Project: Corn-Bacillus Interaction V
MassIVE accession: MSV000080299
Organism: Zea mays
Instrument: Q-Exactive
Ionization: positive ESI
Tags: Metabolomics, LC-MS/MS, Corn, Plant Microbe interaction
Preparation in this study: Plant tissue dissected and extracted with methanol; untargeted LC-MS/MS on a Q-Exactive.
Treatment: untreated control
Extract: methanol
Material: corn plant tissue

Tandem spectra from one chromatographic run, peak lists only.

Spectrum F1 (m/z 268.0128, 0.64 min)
80.9458 ... 64; 84.9606 ... 53; 88.9917 ... 72; 116.9663 ... 256; 129.9872 ... 64; 130.9819 ... 782; 136.0635 ... 60; 140.9876 ... 80; 155.0015 ... 427; 157.0192 ... 52; 158.9967 ... 130; 168.9830 ... 100; 173.0123 ... 778; 174.0183 ... 57; 175.0285 ... 143; 182.9964 ... 150; 186.9913 ... 485; 191.0229 ... 110; 196.9926 ... 198; 201.0072 ... 469; 205.0021 ... 264; 216.8947 ... 50; 219.0178 ... 641; 224.9912 ... 70; 226.9863 ... 93; 228.9171 ... 51; 236.9545 ... 56; 237.0287 ... 166; 244.8892 ... 57; 244.9969 ... 747; 246.0005 ... 91; 248.9960 ... 56; 250.9670 ... 166; 262.9819 ... 48; 263.0073 ... 1000; 264.0153 ... 82

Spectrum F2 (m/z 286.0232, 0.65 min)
130.9818 ... 108; 155.0016 ... 149; 158.9965 ... 43; 168.9809 ... 53; 173.0122 ... 287; 175.0281 ... 73; 182.9966 ... 74; 186.9915 ... 214; 191.0257 ... 40; 196.9955 ... 46; 201.0070 ... 246; 205.0022 ... 102; 219.0179 ... 384; 226.9864 ... 60; 237.0281 ... 115; 244.9734 ... 42; 244.9968 ... 717; 246.0046 ... 67; 248.9954 ... 41; 250.9706 ... 45; 263.0072 ... 1000; 264.0107 ... 110; 281.0185 ... 43

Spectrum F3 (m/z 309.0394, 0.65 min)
116.9662 ... 40; 130.9818 ... 147; 155.0017 ... 122; 173.0123 ... 245; 175.0282 ... 71; 182.9963 ... 56; 186.9916 ... 171; 196.9925 ... 75; 201.0069 ... 189; 205.0021 ... 104; 219.0178 ... 365; 226.9862 ... 64; 237.0281 ... 95; 244.9968 ... 670; 246.0000 ... 74; 250.9666 ... 113; 263.0073 ... 1000; 264.0106 ... 93; 268.0128 ... 43; 268.9769 ... 65; 281.0179 ... 42

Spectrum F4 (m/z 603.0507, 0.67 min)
155.0037 ... 75; 173.0121 ... 138; 175.0304 ... 93; 186.9917 ... 114; 201.0069 ... 463; 205.0053 ... 66; 219.0177 ... 632; 226.9898 ... 71; 237.0282 ... 121; 244.9967 ... 728; 262.9815 ... 57; 263.0072 ... 1000; 264.0153 ... 75; 371.0341 ... 106; 415.0189 ... 423; 416.0294 ... 95; 433.0381 ... 76

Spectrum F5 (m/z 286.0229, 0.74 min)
84.9602 ... 122; 111.1176 ... 62; 130.9830 ... 68; 155.0027 ... 64; 158.9982 ... 52; 166.9653 ... 63; 173.0123 ... 326; 175.0292 ... 62; 182.9985 ... 57; 186.9944 ... 223; 191.0241 ... 43; 201.0083 ... 246; 219.0179 ... 453; 222.9043 ... 58; 226.9901 ... 41; 236.0064 ... 49; 237.0314 ... 148; 240.9127 ... 85; 244.9965 ... 756; 263.0072 ... 1000; 264.0140 ... 52; 268.0149 ... 55; 268.9780 ... 45

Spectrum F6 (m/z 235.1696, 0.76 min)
84.9605 ... 156; 89.1074 ... 193; 90.9775 ... 101; 147.0442 ... 1000; 148.0492 ... 116; 149.0614 ... 54; 164.0187 ... 43; 172.9533 ... 74; 172.9793 ... 43; 177.0553 ... 229; 178.0516 ... 51; 179.1091 ... 225; 183.9140 ... 54; 196.0632 ... 172; 201.9251 ... 51; 203.9398 ... 41; 213.9228 ... 209; 218.1199 ... 90; 230.9596 ... 60; 235.1729 ... 686

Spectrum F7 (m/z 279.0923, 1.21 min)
80.9487 ... 143; 84.9597 ... 239; 91.0553 ... 36; 102.9711 ... 45; 109.1024 ... 42; 120.0816 ... 54; 129.0233 ... 34; 146.0284 ... 72; 149.0234 ... 339; 200.9185 ... 366; 204.0464 ... 158; 216.9538 ... 39; 218.9297 ... 269; 219.0604 ... 286; 228.9136 ... 377; 233.1357 ... 46; 237.8893 ... 36; 237.9119 ... 178; 238.8985 ... 40; 246.9283 ... 153; 256.9124 ... 355; 274.9239 ... 146; 279.0925 ... 1000

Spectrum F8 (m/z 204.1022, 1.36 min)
84.9609 ... 49; 116.9674 ... 31; 128.9527 ... 48; 139.9843 ... 357; 141.0279 ... 65; 141.9802 ... 94; 146.0624 ... 101; 147.0463 ... 638; 148.0500 ... 53; 150.0316 ... 83; 163.9410 ... 88; 181.9542 ... 61; 181.9944 ... 28; 188.0739 ... 127; 204.1057 ... 1000

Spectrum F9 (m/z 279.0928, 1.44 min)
77.9304 ... 24; 80.9486 ... 138; 82.9458 ... 49; 84.9606 ... 191; 90.9773 ... 36; 123.1178 ... 27; 128.9983 ... 30; 140.0309 ... 25; 149.0236 ... 356; 200.9186 ... 350; 204.0464 ... 62; 207.2136 ... 27; 216.9539 ... 31; 218.9333 ... 130; 219.0575 ... 214; 228.9133 ... 260; 234.9644 ... 127; 237.9104 ... 63; 246.9269 ... 56; 256.8864 ... 61; 256.9122 ... 239; 274.8964 ... 32; 274.9235 ... 123; 279.0927 ... 1000

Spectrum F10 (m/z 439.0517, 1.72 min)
143.0031 ... 113; 158.9760 ... 89; 159.0350 ... 73; 161.0142 ... 128; 163.0391 ... 149; 169.0194 ... 94; 185.0143 ... 92; 187.0274 ... 167; 203.0222 ... 229; 213.0079 ... 141; 216.9819 ... 43; 221.0366 ... 110; 225.9827 ... 44; 231.0176 ... 260; 234.9900 ... 224; 237.0068 ... 222; 240.0210 ... 41; 249.0319 ... 182; 255.0174 ... 1000; 256.0251 ... 103; 261.9838 ... 89; 273.0276 ... 702; 274.0359 ... 100; 323.0482 ... 119; 349.0641 ... 42; 365.0605 ... 41; 367.0395 ... 41; 393.0500 ... 215; 411.0600 ... 400; 412.0701 ... 91; 429.0715 ... 223; 430.0802 ... 42

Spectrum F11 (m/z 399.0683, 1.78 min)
85.1021 ... 72; 101.0603 ... 77; 111.0452 ... 68; 129.0559 ... 91; 145.0303 ... 94; 147.0663 ... 108; 163.0413 ... 214; 177.0545 ... 361; 178.0601 ... 61; 219.0277 ... 249; 225.0161 ... 94; 237.0373 ... 103; 399.0665 ... 1000

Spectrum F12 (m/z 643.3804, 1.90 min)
84.0815 ... 209; 123.1180 ... 78; 184.1694 ... 464; 202.1088 ... 62; 203.0569 ... 114; 260.1126 ... 855; 261.1190 ... 69; 285.1856 ... 72; 311.0588 ... 73; 342.1971 ... 225; 385.2764 ... 74; 446.0184 ... 61; 527.9906 ... 58; 595.4038 ... 57; 643.3818 ... 1000

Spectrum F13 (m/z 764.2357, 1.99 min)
85.0285 ... 46; 138.0550 ... 43; 166.0500 ... 911; 167.0534 ... 72; 194.0448 ... 1000; 195.0483 ... 102; 212.0554 ... 668; 213.0588 ... 72

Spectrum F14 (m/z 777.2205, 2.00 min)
110.0600 ... 40; 123.0441 ... 43; 137.0471 ... 50; 138.0552 ... 43; 153.0544 ... 50; 166.0499 ... 914; 167.0533 ... 80; 181.0369 ... 126; 194.0448 ... 1000; 195.0484 ... 107; 196.0605 ... 597; 197.0638 ... 70; 212.0553 ... 399; 213.0588 ... 49; 224.0554 ... 956; 225.0592 ... 134; 242.0658 ... 215

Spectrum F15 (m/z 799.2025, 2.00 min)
185.0421 ... 788; 186.0457 ... 59; 191.0553 ... 137; 203.0526 ... 166; 209.9850 ... 45; 231.0476 ... 475; 232.0509 ... 45; 396.0902 ... 151; 426.1009 ... 1000; 427.1039 ... 199

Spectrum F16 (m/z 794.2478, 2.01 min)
153.0545 ... 49; 166.0499 ... 177; 181.0369 ... 105; 194.0448 ... 194; 196.0604 ... 612; 197.0639 ... 65; 212.0554 ... 133; 224.0555 ... 1000; 225.0592 ... 128; 242.0659 ... 572; 243.0691 ... 69

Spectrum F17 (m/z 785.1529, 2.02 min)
84.9599 ... 323; 185.0420 ... 354; 194.0125 ... 232; 212.0262 ... 164; 224.0235 ... 242; 226.0389 ... 207; 228.0181 ... 211; 240.0182 ... 747; 242.0337 ... 167; 252.0179 ... 297; 254.0334 ... 807; 258.0284 ... 449; 262.0021 ... 372; 264.0180 ... 131; 268.0129 ... 212; 270.0285 ... 660; 272.0438 ... 530; 276.0219 ... 117; 277.9969 ... 241; 280.0126 ... 618; 282.0282 ... 530; 288.0392 ... 156; 292.0119 ... 193; 294.0281 ... 1000; 295.0310 ... 143; 296.0126 ... 120; 310.0225 ... 173; 312.0386 ... 635; 387.0508 ... 248; 411.0505 ... 144; 417.0617 ... 123; 427.0461 ... 141; 429.0612 ... 344; 485.0503 ... 592; 486.0543 ... 180; 503.0607 ... 164

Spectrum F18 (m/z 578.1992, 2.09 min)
140.0705 ... 86; 157.0762 ... 299; 203.0815 ... 1000; 204.0852 ... 116; 214.0745 ... 91; 325.1180 ... 125; 342.1449 ... 289; 343.1541 ... 53

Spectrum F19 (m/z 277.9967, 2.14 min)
84.9598 ... 1000; 86.0965 ... 67; 102.9703 ... 238; 120.9809 ... 116

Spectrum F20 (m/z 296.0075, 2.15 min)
84.9598 ... 1000; 102.9702 ... 203; 120.9809 ... 88; 200.0297 ... 177; 232.9280 ... 130; 250.9387 ... 85; 256.0195 ... 411; 274.0297 ... 100; 277.9968 ... 106; 296.0071 ... 263

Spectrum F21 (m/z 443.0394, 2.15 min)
84.9598 ... 1000; 102.9702 ... 243; 120.9820 ... 73; 131.0718 ... 81; 166.0519 ... 87; 194.0126 ... 130; 209.0026 ... 97; 212.0265 ... 85; 224.0230 ... 303; 238.0055 ... 78; 240.0180 ... 249; 242.0334 ... 147; 250.0055 ... 111; 258.0288 ... 223; 268.0129 ... 151; 277.9967 ... 384; 296.0071 ... 472; 297.0154 ... 77

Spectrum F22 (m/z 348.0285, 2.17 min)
84.9605 ... 76; 90.9485 ... 85; 95.0503 ... 83; 128.9648 ... 87; 151.9814 ... 136; 162.0085 ... 67; 164.0362 ... 107; 181.9896 ... 328; 209.9849 ... 1000; 210.9871 ... 142; 212.0027 ... 101; 212.9856 ... 135; 221.9854 ... 216; 225.9834 ... 95; 227.9989 ... 46; 230.9986 ... 114; 237.9796 ... 188; 239.9957 ... 438; 243.9776 ... 46; 250.0039 ... 64; 255.9902 ... 463; 265.9746 ... 412; 266.9803 ... 44; 268.0165 ... 111; 283.9895 ... 108; 307.0007 ... 214; 308.0065 ... 71; 325.0127 ... 146

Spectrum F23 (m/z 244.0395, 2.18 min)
84.9605 ... 59; 86.0971 ... 40; 135.0220 ... 42; 143.0033 ... 45; 145.0287 ... 346; 162.0092 ... 46; 169.0190 ... 46; 177.0547 ... 1000; 178.0602 ... 112; 187.0294 ... 51; 189.0092 ... 45; 198.0080 ... 172; 203.0264 ... 52; 204.9348 ... 42; 213.0090 ... 44; 222.0488 ... 51; 231.0178 ... 266

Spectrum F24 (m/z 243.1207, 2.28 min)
84.9602 ... 28; 105.0341 ... 45; 148.8327 ... 21; 179.0036 ... 37; 185.0216 ... 26; 197.0123 ... 418; 215.0259 ... 170; 220.9097 ... 27; 220.9960 ... 107; 224.0571 ... 23; 243.1203 ... 1000

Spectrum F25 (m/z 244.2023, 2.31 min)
84.9604 ... 112; 105.0345 ... 192; 143.0033 ... 49; 145.0287 ... 342; 162.0085 ... 57; 169.0187 ... 73; 172.1352 ... 88; 176.9733 ... 56; 177.0547 ... 1000; 178.0600 ... 78; 185.0226 ... 55; 189.0084 ... 55; 197.0138 ... 68; 199.1473 ... 96; 220.9951 ... 202; 222.0494 ... 91; 222.9012 ... 63; 231.0213 ... 277

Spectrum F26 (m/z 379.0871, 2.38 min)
79.0162 ... 56; 83.0105 ... 245; 95.0104 ... 550; 96.0183 ... 483; 97.0261 ... 569; 107.0105 ... 86; 110.0338 ... 80; 111.0052 ... 85; 111.0419 ... 79; 113.0209 ... 634; 114.0295 ... 72; 123.0429 ... 60; 125.0210 ... 411; 127.0366 ... 456; 128.0450 ... 114; 139.0369 ... 141; 141.0523 ... 587; 151.0367 ... 86; 155.0336 ... 97; 156.0396 ... 75; 157.0472 ... 498; 158.0558 ... 54; 168.0418 ... 52; 169.0473 ... 1000; 170.0511 ... 75; 185.0422 ... 87; 186.0520 ... 57; 190.0473 ... 47; 200.0319 ... 85; 201.0399 ... 49; 216.0275 ... 93; 218.0412 ... 60; 379.0884 ... 168

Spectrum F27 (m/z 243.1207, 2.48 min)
102.8623 ... 32; 105.0342 ... 62; 115.0404 ... 146; 123.0817 ... 47; 123.1181 ... 43; 130.0882 ... 33; 136.9518 ... 32; 146.1804 ... 37; 164.8405 ... 33; 167.1076 ... 31; 179.0039 ... 72; 197.0123 ... 635; 198.0173 ... 59; 215.0078 ... 36; 215.0231 ... 216; 220.9940 ... 91; 243.1204 ... 1000

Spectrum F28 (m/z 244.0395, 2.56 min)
84.9605 ... 146; 105.0342 ... 91; 179.9968 ... 250; 197.0129 ... 224; 198.0072 ... 1000; 199.0133 ... 58; 215.0262 ... 123; 216.0211 ... 68; 220.9961 ... 146; 240.9125 ... 67

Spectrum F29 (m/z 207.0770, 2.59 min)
84.9599 ... 1000; 102.9703 ... 185; 120.9809 ... 74; 125.9863 ... 165; 143.9969 ... 381; 149.0598 ... 61; 162.0075 ... 40; 166.0500 ... 814; 167.0535 ... 93

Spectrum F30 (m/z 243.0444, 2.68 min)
81.0706 ... 47; 84.9606 ... 45; 95.0861 ... 51; 102.0920 ... 47; 105.0347 ... 154; 123.1181 ... 48; 147.0555 ... 40; 162.0093 ... 161; 179.0033 ... 75; 197.0120 ... 1000; 202.1089 ... 41; 215.0229 ... 450; 220.9956 ... 208
